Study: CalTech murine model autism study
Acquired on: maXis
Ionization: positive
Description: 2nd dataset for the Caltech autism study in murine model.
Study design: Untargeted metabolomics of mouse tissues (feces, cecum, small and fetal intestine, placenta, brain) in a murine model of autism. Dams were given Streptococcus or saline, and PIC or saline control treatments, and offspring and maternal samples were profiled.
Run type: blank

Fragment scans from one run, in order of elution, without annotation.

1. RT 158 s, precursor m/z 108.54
mass/charge rel. int.
86.01       7
87.00       9
95.01       10
95.78       7
95.99       8
96.01       28
97.51       34
98.51       100
99.95       5

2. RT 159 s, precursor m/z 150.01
mass/charge rel. int.
79.10       8
84.08       11
110.97      7
128.02      9
130.32      15
131.93      16
132.00      6
139.53      12
139.56      10
147.01      8
149.94      14
150.01      100
150.07      13
150.11      8

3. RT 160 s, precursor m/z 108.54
mass/charge rel. int.
86.00       8
88.51       9
95.01       6
96.01       9
96.51       7
97.51       28
97.89       5
98.51       100
98.63       11
105.53      9
106.51      11

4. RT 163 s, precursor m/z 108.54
mass/charge rel. int.
86.01       7
86.51       3
87.01       17
89.50       5
95.01       3
95.15       5
96.01       7
97.51       11
98.51       100
108.52      5
108.91      3

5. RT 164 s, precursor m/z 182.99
mass/charge rel. int.
97.94       8
97.97       42
113.96      26
115.98      7
131.97      14
138.99      8
141.96      43
142.96      11
143.95      12
149.98      7
154.93      6
156.14      11
156.98      8
159.00      9
159.97      100
160.02      10
160.97      5
163.05      10
164.94      8
165.14      9
177.98      38
178.27      5
183.15      9

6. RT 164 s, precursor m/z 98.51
mass/charge rel. int.
78.00       10
85.99       9
87.00       13
88.02       8
96.01       9
98.51       100

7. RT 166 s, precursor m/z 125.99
mass/charge rel. int.
81.07       9
84.96       100
102.94      7
102.97      20
112.52      21
120.98      10
126.04      7

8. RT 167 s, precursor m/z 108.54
mass/charge rel. int.
86.01       29
87.00       4
96.01       23
97.51       10
98.51       100

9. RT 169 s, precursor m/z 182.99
mass/charge rel. int.
97.97       33
98.97       10
113.93      6
113.96      37
114.97      9
118.94      7
124.03      8
125.96      10
125.98      7
132.98      9
141.96      48
157.01      10
157.06      9
158.97      8
159.95      18
159.97      100
160.97      9
160.99      7
161.97      15
162.01      10
164.98      8
167.09      9
168.98      12
171.06      9
177.97      11
177.99      18
182.96      9
183.11      8

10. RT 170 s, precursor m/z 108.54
mass/charge rel. int.
78.00       11
87.00       21
90.37       5
96.01       26
96.71       5
97.51       9
98.51       100
99.51       4
105.01      14

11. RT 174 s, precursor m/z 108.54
mass/charge rel. int.
83.00       5
86.00       10
90.90       9
96.01       11
97.51       30
98.48       7
98.51       100
108.91      6

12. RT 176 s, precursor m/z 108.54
mass/charge rel. int.
87.00       23
95.03       11
96.01       30
97.52       13
98.37       10
98.51       100
98.58       7
98.91       4
105.53      11

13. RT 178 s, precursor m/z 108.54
mass/charge rel. int.
86.01       6
87.00       29
89.33       6
96.01       20
98.51       100
98.67       10
104.53      11
105.03      6

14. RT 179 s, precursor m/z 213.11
mass/charge rel. int.
84.96       9
102.97      7
120.97      8
125.10      9
125.99      7
129.93      5
131.93      8
141.00      8
144.00      31
149.94      25
152.95      11
162.01      22
167.04      11
168.01      6
190.96      9
192.99      7
213.11      100

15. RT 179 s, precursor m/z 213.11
mass/charge rel. int.
80.95       8
84.96       9
125.97      12
125.99      20
134.92      8
144.00      10
149.94      10
155.03      8
161.91      5
162.01      20
168.47      10
182.00      9
182.91      14
195.12      8
196.51      11
198.98      4
202.02      12
206.03      5
207.97      8
208.97      7
210.03      12
213.11      100
213.15      8

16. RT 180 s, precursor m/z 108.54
mass/charge rel. int.
77.00       8
87.00       10
87.52       6
94.02       8
96.01       16
96.52       5
97.51       12
98.43       8
98.51       100
99.95       6
104.04      7
105.85      4
106.52      6
107.02      5

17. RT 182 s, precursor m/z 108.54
mass/charge rel. int.
86.02       10
87.01       10
96.01       23
97.51       13
98.51       100
104.03      6
105.02      11

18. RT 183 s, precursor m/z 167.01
mass/charge rel. int.
84.96       89
102.97      22
120.98      15
125.99      42
128.98      14
142.98      16
144.00      100
149.49      17
156.04      12
157.00      16
162.01      33
164.00      12

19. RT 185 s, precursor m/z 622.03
mass/charge rel. int.
151.73      4
221.99      3
226.98      3
246.92      3
247.93      3
264.93      2
267.93      3
269.94      4
287.96      2
289.94      3
290.92      3
315.22      3
329.95      3
346.76      3
351.96      8
374.96      3
397.10      2
413.96      3
435.99      5
455.98      3
475.99      5
494.74      3
519.83      3
533.74      3
540.01      11
558.02      4
621.97      10
622.03      100

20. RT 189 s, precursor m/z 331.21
mass/charge rel. int.
115.03      8
135.00      5
151.08      9
157.01      5
161.00      8
184.89      8
202.56      12
236.85      5
236.98      8
241.04      6
248.99      5
252.98      5
255.92      4
260.98      5
262.08      5
277.98      6
288.98      8
293.97      8
299.08      8
299.88      6
306.95      7
307.00      10
307.09      5
309.04      8
329.19      23
330.89      4
331.17      10
331.21      100

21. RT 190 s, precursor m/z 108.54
mass/charge rel. int.
86.01       7
87.00       10
89.51       10
96.01       9
97.50       4
97.51       8
98.51       100
105.01      4
105.05      8

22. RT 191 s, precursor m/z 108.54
mass/charge rel. int.
78.00       9
79.55       3
82.70       15
86.00       6
95.01       9
96.01       15
97.50       5
98.51       100
98.67       9
99.01       9
99.94       7
104.53      7
105.52      6

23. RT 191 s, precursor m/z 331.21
mass/charge rel. int.
149.06      11
150.07      12
185.22      12
186.04      9
187.43      11
192.93      8
201.04      12
204.99      9
212.97      9
255.96      14
257.01      8
264.96      8
267.89      10
277.88      10
300.95      19
301.14      9
302.13      12
302.95      9
302.97      10
329.17      8
329.20      33
329.47      13
331.16      8
331.21      100

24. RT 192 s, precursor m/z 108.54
mass/charge rel. int.
87.01       31
96.01       18
97.52       10
98.02       20
98.14       5
98.37       9
98.51       100
99.09       6
100.36      6
106.52      7

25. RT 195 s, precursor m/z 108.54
mass/charge rel. int.
87.00       22
88.50       10
93.02       6
96.01       24
97.01       10
97.51       17
98.51       100
98.59       11
105.02      9
105.05      8
106.49      8

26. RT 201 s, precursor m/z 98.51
mass/charge rel. int.
86.00       12
87.00       10
88.02       11
88.65       5
96.01       8
98.51       100

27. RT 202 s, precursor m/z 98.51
mass/charge rel. int.
87.00       42
87.02       10
89.51       13
90.95       12
92.65       5
96.01       39
98.51       100

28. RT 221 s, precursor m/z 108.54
mass/charge rel. int.
87.01       28
89.51       7
96.01       12
98.51       100
99.01       8
100.24      6
100.96      8

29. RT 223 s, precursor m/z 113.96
mass/charge rel. int.
74.94       65
90.95       54
93.96       23
104.53      73
108.96      40
113.96      100
114.07      58
114.09      62

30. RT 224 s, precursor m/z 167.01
mass/charge rel. int.
78.81       9
84.96       100
93.02       10
113.45      5
120.08      11
125.98      33
126.99      9
129.00      13
131.93      6
144.00      50
145.06      11
146.46      8
147.74      8
148.14      4
153.51      13
161.99      10
162.01      65
166.95      11
167.03      6
